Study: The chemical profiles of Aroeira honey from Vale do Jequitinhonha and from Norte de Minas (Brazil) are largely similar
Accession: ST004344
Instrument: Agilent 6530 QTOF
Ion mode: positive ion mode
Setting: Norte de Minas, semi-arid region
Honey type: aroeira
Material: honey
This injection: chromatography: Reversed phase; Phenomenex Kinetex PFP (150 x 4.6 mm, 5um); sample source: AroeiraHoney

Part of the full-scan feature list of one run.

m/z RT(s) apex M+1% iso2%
333.102 721 7.5e4 - -
377.109 721 1.1e4 22 -
335.135 721 1.0e4 24 -
367.162 721 7.2e3 26 -
335.103 721 4.9e3 - -
135.041 722 1.1e4 10 -
141.959 724 2.6e4 - -
211.096 724 9.0e3 - -
185.116 725 5.3e3 - -
267.064 725 2.3e4 18 -
308.090 726 3.1e4 22 -
279.160 726 1.0e4 - -
135.045 726 6.7e3 - -
125.986 727 1.8e4 - -
110.009 727 1.3e4 - -
203.053 727 1.2e4 - -
355.130 727 7.2e3 - -
128.951 729 1.1e4 - -
172.977 729 9.4e3 - -
126.971 729 5.5e3 - -
